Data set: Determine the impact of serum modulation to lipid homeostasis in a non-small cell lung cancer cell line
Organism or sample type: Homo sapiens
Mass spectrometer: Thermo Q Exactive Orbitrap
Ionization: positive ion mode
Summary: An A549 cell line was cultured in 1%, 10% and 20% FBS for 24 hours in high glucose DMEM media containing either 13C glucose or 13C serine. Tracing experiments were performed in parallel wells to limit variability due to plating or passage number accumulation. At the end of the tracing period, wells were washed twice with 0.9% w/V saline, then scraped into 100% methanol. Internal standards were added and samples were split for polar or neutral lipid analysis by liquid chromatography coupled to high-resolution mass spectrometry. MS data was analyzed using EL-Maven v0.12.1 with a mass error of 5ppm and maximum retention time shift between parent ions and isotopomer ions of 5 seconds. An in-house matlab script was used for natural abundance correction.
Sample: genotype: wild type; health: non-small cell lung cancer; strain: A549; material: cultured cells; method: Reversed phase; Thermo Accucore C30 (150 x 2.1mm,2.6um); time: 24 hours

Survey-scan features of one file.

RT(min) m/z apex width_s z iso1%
17.57 753.622 2.7e7 16 1 62
17.57 754.534 4.0e6 19 1 42
17.58 732.553 1.4e8 19 1 45
17.58 749.609 6.5e7 16 1 38
17.58 763.563 1.0e6 7 - -
17.60 729.590 2.9e6 7 1 41
17.63 781.644 5.8e6 17 1 63
17.63 793.546 1.5e6 7 1 37
17.63 793.684 1.1e6 18 1 20
17.64 761.578 9.4e7 18 1 45
17.64 758.568 7.5e7 20 1 49
17.64 773.617 3.2e7 20 1 50
17.64 782.567 3.0e7 9 1 46
17.64 771.611 2.9e7 20 1 62
17.64 769.604 2.0e7 20 - -
17.64 785.577 2.0e7 9 1 48
17.64 777.630 1.6e7 18 1 35
17.64 797.617 1.4e7 7 1 49
17.64 795.611 1.2e7 7 1 64
17.64 767.597 1.1e7 19 - -
17.64 793.604 8.1e6 7 1 76
17.64 785.657 7.7e6 17 1 45
17.64 766.594 6.5e6 20 - -
17.64 792.601 4.8e6 7 - -
17.64 789.671 4.8e6 18 1 34
17.64 791.598 4.4e6 8 - -
17.64 801.631 4.3e6 8 1 28
17.64 790.594 3.0e6 8 - -
17.64 780.549 2.5e6 24 - -
17.64 789.591 2.2e6 7 - -
17.64 1072.304 1.9e6 6 1 100
17.64 790.535 1.7e6 6 1 44
17.65 783.650 6.7e6 18 1 56
17.66 791.305 2.8e6 6 1 34
17.66 774.278 1.6e6 5 1 36
17.68 815.606 1.1e6 10 - -
17.69 808.583 2.2e7 9 1 49
17.69 821.627 2.4e6 10 1 64
17.69 819.620 1.6e6 10 - -
17.69 811.593 2.5e7 10 1 44
17.69 722.511 1.1e7 6 1 38
17.69 725.521 3.7e6 7 1 39
17.69 823.633 3.3e6 10 1 56
17.71 781.624 1.5e6 10 1 38
17.71 820.623 1.4e6 10 - -
17.71 779.617 1.3e6 18 1 67
17.72 766.573 2.7e6 11 - -
17.72 769.584 2.5e6 19 1 46
17.72 748.526 2.3e6 7 1 48
17.72 827.646 1.8e6 10 1 33
17.73 690.505 1.9e6 8 1 44
17.76 781.553 1.2e6 20 - -
17.77 792.587 1.3e6 10 1 66
17.78 768.600 1.1e7 20 - -
17.79 770.607 1.5e7 20 - -
17.79 719.531 2.0e6 7 1 43
17.80 716.521 5.0e6 8 1 43
17.80 719.636 3.4e6 8 - -
17.80 713.617 2.8e6 9 1 56
17.80 723.650 2.1e6 7 - -
17.80 743.532 2.0e6 6 1 45
17.80 725.657 2.0e6 9 1 56
17.80 783.558 1.0e6 15 - -
17.81 740.522 6.8e6 6 1 46
17.81 715.623 4.0e6 8 1 45
17.81 711.610 1.8e6 8 1 53
17.81 755.572 1.2e6 7 1 45
17.82 705.589 5.9e7 9 1 43
17.82 727.572 3.0e6 9 1 41
17.82 727.663 2.6e6 8 1 42
17.82 731.677 1.9e6 8 1 39
17.82 709.603 1.1e6 9 1 46
17.83 610.183 3.4e7 13 1 57
17.83 721.643 2.3e6 8 1 40
17.83 718.633 1.8e6 9 - -
17.83 720.640 1.4e6 8 - -
17.86 766.537 1.7e7 7 1 45
17.86 788.518 1.1e6 7 1 47
17.87 787.594 2.9e7 18 1 44
17.87 784.584 2.2e7 19 - -
17.87 769.547 5.8e6 7 1 41
17.88 805.654 1.2e6 18 - -
17.89 804.650 1.0e6 20 - -
17.90 790.573 4.1e6 10 1 46
17.90 809.605 1.4e6 7 - -
17.91 668.618 1.0e6 7 - -
17.95 717.590 3.3e6 6 1 42
17.95 816.589 2.0e6 10 1 51
17.95 732.591 1.8e6 9 - -
17.95 853.663 1.3e6 11 1 37
17.96 720.553 1.0e7 8 1 39
17.96 839.616 2.9e6 13 1 41
17.96 733.596 2.8e6 8 1 67
17.96 849.650 2.2e6 11 1 49
17.96 737.610 2.0e6 9 1 32
17.96 731.591 2.0e6 8 - -
17.96 847.643 1.6e6 11 1 60
17.96 729.584 1.4e6 8 - -
17.97 723.563 4.7e6 8 1 42
17.97 834.599 4.0e6 14 - -
